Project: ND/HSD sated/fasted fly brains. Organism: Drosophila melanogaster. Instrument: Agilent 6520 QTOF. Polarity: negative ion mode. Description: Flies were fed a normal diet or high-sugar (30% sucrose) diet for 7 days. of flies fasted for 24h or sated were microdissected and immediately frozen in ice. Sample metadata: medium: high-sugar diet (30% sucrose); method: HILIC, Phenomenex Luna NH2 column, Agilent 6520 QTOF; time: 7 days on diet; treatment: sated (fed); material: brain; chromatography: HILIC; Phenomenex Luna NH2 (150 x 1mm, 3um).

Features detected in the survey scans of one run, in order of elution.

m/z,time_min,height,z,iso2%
258.922,10.46,7.7e2,-,-
254.960,10.46,7.6e2,-,-
210.920,10.50,1.5e3,-,-
329.085,10.51,2.4e3,-,-
172.061,10.51,1.5e3,-,-
233.044,10.51,8.5e2,-,-
263.036,10.53,9.8e2,-,-
145.170,10.55,8.8e2,-,-
128.036,10.56,1.4e3,-,-
193.055,10.56,9.4e2,-,-
254.956,10.56,9.3e2,-,-
203.022,10.58,1.6e3,-,-
288.910,10.58,8.9e2,-,-
115.075,10.60,9.3e2,-,-
254.903,10.61,8.7e2,-,-
270.883,10.61,7.7e2,-,-
247.043,10.63,2.0e3,-,-
742.534,10.63,7.5e2,1,-
249.035,10.65,1.4e3,-,-
325.016,10.65,7.6e2,-,-
292.895,10.65,7.6e2,-,-
286.911,10.68,1.9e3,-,-
230.918,10.68,7.7e2,-,-
171.139,10.70,1.1e3,-,-
203.020,10.71,1.9e3,-,-
204.914,10.71,1.1e3,-,-
176.927,10.71,1.0e3,-,-
225.002,10.71,7.7e2,-,-
254.960,10.73,2.0e3,-,-
98.952,10.73,1.5e3,-,-
122.967,10.75,1.8e3,-,-
273.007,10.75,1.5e3,-,-
138.942,10.75,1.2e3,-,-
1031.982,10.75,1.1e3,-,-
261.056,10.75,1.0e3,-,-
156.954,10.76,2.0e3,-,-
249.045,10.76,1.1e3,-,-
230.924,10.76,1.1e3,-,-
376.904,10.76,8.7e2,-,-
294.902,10.78,2.7e3,-,-
246.897,10.78,2.6e3,-,-
228.932,10.78,1.9e3,-,-
334.894,10.78,1.7e3,-,-
400.865,10.78,1.4e3,-,-
458.827,10.78,1.1e3,-,-
171.137,10.78,8.4e2,-,-
276.941,10.80,1.6e3,-,-
410.823,10.80,1.3e3,-,-
204.969,10.81,3.2e3,-,-
270.942,10.81,2.3e3,-,-
227.064,10.81,1.9e3,-,-
450.821,10.81,1.1e3,-,-
164.976,10.81,1.1e3,-,-
354.860,10.81,1.1e3,-,-
94.980,10.81,1.1e3,-,-
306.852,10.81,9.6e2,-,-
392.858,10.81,9.2e2,-,-
344.855,10.81,8.7e2,-,-
412.818,10.81,8.1e2,-,-
248.894,10.81,7.8e2,-,-
352.861,10.83,2.6e3,-,-
262.932,10.83,2.0e3,-,-
310.931,10.83,1.8e3,-,-
184.058,10.83,1.2e3,-,-
302.948,10.83,8.9e2,-,-
564.799,10.83,8.0e2,-,-
540.817,10.83,7.7e2,-,-
152.938,10.85,2.4e3,-,-
328.899,10.85,1.6e3,-,-
304.856,10.85,1.4e3,-,-
434.858,10.85,1.1e3,-,-
434.947,10.86,3.3e3,-,-
516.856,10.86,1.1e3,-,-
222.935,10.90,3.2e3,-,-
492.904,10.90,2.3e3,-,-
280.894,10.90,2.0e3,-,-
306.937,10.90,1.8e3,-,-
127.000,10.90,1.8e3,-,-
143.021,10.90,1.5e3,-,-
358.943,10.90,1.4e3,-,-
346.927,10.90,1.3e3,-,-
404.888,10.90,8.9e2,-,-
200.888,10.90,8.2e2,-,-
280.939,10.93,1.9e3,-,-
205.012,10.93,1.7e3,-,-
224.976,10.93,1.5e3,-,-
346.973,10.93,1.1e3,-,-
412.030,10.95,2.1e3,-,-
792.855,10.95,1.2e3,-,-
684.846,10.95,1.1e3,-,-
428.970,10.95,1.1e3,-,-
706.014,10.96,2.5e3,-,-
364.937,10.96,1.8e3,-,-
255.276,10.96,1.8e3,-,-
183.048,10.96,1.5e3,-,-
510.972,10.96,1.5e3,-,-
420.896,10.96,9.9e2,-,-
404.927,10.96,8.8e2,-,-
956.968,10.98,1.4e3,-,-
762.950,11.00,1.8e3,-,-
426.935,11.01,3.2e3,-,-
344.933,11.01,2.2e3,-,-
730.894,11.01,2.1e3,-,-
298.922,11.01,2.0e3,-,-
626.856,11.01,1.9e3,-,-
428.932,11.01,1.1e3,-,-
746.834,11.01,1.1e3,-,-
701.191,11.01,7.6e2,-,-
388.939,11.03,3.4e3,-,-
145.060,11.03,2.9e3,-,-
172.956,11.03,2.6e3,-,-
364.893,11.03,2.4e3,-,-
346.017,11.03,2.4e3,-,-
516.949,11.03,2.0e3,-,-
486.971,11.03,2.0e3,-,-
592.928,11.03,1.9e3,-,-
674.913,11.03,1.7e3,-,-
380.927,11.03,1.6e3,-,-
255.231,11.03,1.5e3,-,-
1000.909,11.03,1.5e3,-,-
542.854,11.03,1.5e3,-,-
224.932,11.03,1.5e3,-,-
402.890,11.03,1.4e3,-,-
860.909,11.03,1.3e3,-,-
157.121,11.03,1.3e3,-,-
60.017,11.03,1.3e3,-,-
420.857,11.03,1.3e3,-,-
238.966,11.03,1.2e3,-,-
1030.012,11.03,1.2e3,-,-
283.263,11.03,9.7e2,-,-
696.973,11.05,3.0e3,-,-
306.936,11.05,2.8e3,-,-
648.892,11.05,2.8e3,-,-
484.896,11.05,2.7e3,-,-
650.891,11.05,2.3e3,-,-
568.892,11.05,2.2e3,-,-
510.933,11.05,2.0e3,-,-
224.022,11.05,1.9e3,-,-
227.064,11.05,1.9e3,-,-
502.857,11.05,1.9e3,-,-
285.100,11.05,1.8e3,-,-
658.883,11.05,1.4e3,-,-
468.861,11.05,1.1e3,-,-
665.213,11.05,1.1e3,-,-
694.858,11.05,1.0e3,-,-
256.850,11.05,1.0e3,-,-
990.776,11.05,1.0e3,-,-
537.012,11.05,8.9e2,-,-
591.015,11.06,2.8e3,-,-
127.000,11.06,2.7e3,-,-
772.986,11.06,2.6e3,-,-
460.933,11.06,2.5e3,-,-
378.929,11.06,2.4e3,-,-
280.894,11.06,2.4e3,-,-
296.925,11.06,2.4e3,-,-
584.857,11.06,2.3e3,-,-
340.984,11.06,2.3e3,-,-
373.008,11.06,2.1e3,-,-
200.970,11.06,1.6e3,-,-
784.828,11.06,1.5e3,-,-
59.084,11.06,1.3e3,-,-
609.890,11.06,1.2e3,-,-
340.850,11.06,1.2e3,-,-
258.846,11.06,1.2e3,-,-
387.942,11.06,1.1e3,-,-
920.812,11.06,1.1e3,-,-
96.922,11.06,9.0e2,-,-
834.861,11.08,1.1e3,-,-
609.985,11.10,1.6e3,-,-
842.806,11.10,9.8e2,-,-
127.041,11.11,3.3e3,-,-
193.097,11.11,2.2e3,-,-
494.029,11.11,1.8e3,-,-
285.143,11.11,1.8e3,-,-
486.928,11.11,1.6e3,-,-
516.985,11.11,1.5e3,-,-
470.981,11.13,3.4e3,-,-
451.018,11.13,3.2e3,-,-
323.011,11.13,3.2e3,-,-
693.005,11.13,3.0e3,-,-
369.018,11.13,2.9e3,-,-
306.981,11.13,2.8e3,-,-
648.922,11.13,2.7e3,-,-
650.915,11.13,2.4e3,-,-
145.103,11.13,2.2e3,-,-
830.891,11.13,2.0e3,-,-
99.044,11.13,1.9e3,-,-
790.856,11.13,1.7e3,-,-
455.052,11.13,1.6e3,-,-
510.969,11.13,1.6e3,-,-
307.069,11.13,1.5e3,-,-
224.978,11.13,1.4e3,-,-
704.850,11.13,1.4e3,-,-
602.838,11.13,1.3e3,-,-
282.025,11.13,1.3e3,-,-
850.828,11.13,1.2e3,-,-
782.839,11.13,1.2e3,-,-
537.049,11.13,1.1e3,-,-
826.812,11.13,1.1e3,-,-
262.973,11.13,1.0e3,-,-
